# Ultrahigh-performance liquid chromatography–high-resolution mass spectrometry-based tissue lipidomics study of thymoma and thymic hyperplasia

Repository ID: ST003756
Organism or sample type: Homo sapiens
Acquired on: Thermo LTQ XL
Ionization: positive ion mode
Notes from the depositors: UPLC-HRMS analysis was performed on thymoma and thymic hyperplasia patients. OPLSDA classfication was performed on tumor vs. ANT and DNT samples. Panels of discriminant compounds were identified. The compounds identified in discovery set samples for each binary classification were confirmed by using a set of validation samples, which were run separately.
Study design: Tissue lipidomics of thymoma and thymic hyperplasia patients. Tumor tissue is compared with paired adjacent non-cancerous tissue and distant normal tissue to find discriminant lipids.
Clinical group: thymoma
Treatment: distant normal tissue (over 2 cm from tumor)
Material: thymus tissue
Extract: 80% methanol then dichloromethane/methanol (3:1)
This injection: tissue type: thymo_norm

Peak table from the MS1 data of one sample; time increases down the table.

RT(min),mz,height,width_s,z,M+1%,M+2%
16.47,870.729,2.3e4,7,-,-,-
16.47,870.784,1.5e4,11,1,70,-
16.47,810.742,1.2e4,10,-,-,-
16.47,974.814,9.6e3,10,1,91,-
16.47,888.762,7.9e3,7,1,67,-
16.47,924.771,6.3e3,8,-,-,-
16.47,706.705,5.9e3,7,1,39,-
16.47,700.625,5.6e3,8,-,-,-
16.47,218.139,3.4e3,8,-,-,-
16.47,728.656,3.3e3,9,-,-,-
16.47,281.117,3.0e3,24,-,-,-
16.47,241.501,2.9e3,8,-,-,-
16.49,755.693,2.9e4,14,-,-,-
16.49,198.693,6.3e3,14,-,-,-
16.49,899.817,4.0e3,7,-,-,-
16.49,750.695,2.8e3,5,-,-,-
16.50,228.149,5.6e3,29,-,-,-
16.50,550.625,3.9e3,10,-,-,-
16.50,117.146,3.2e3,29,-,-,-
16.52,196.799,9.8e3,8,-,-,-
16.52,811.676,7.9e3,10,1,54,-
16.52,804.778,7.5e3,7,-,-,-
16.52,837.691,6.3e3,8,1,69,-
16.52,785.661,5.6e3,10,1,48,-
16.52,849.835,4.2e3,4,-,-,-
16.52,778.762,3.9e3,8,-,-,-
16.52,227.164,3.5e3,10,-,-,-
16.52,180.101,3.1e3,14,-,-,-
16.52,801.633,3.0e3,6,-,-,-
16.54,171.185,7.0e3,66,-,-,-
16.54,899.764,6.4e3,7,-,-,-
16.54,240.180,4.1e3,9,-,-,-
16.54,966.009,3.9e3,9,-,-,-
16.54,910.764,3.9e3,14,-,-,-
16.54,853.667,2.8e3,7,-,-,-
16.55,145.169,4.9e4,10,-,-,-
16.55,863.707,8.6e3,8,1,62,-
16.55,889.721,6.8e3,7,1,52,-
16.55,827.649,3.9e3,8,-,-,-
16.55,212.150,3.8e3,10,-,-,-
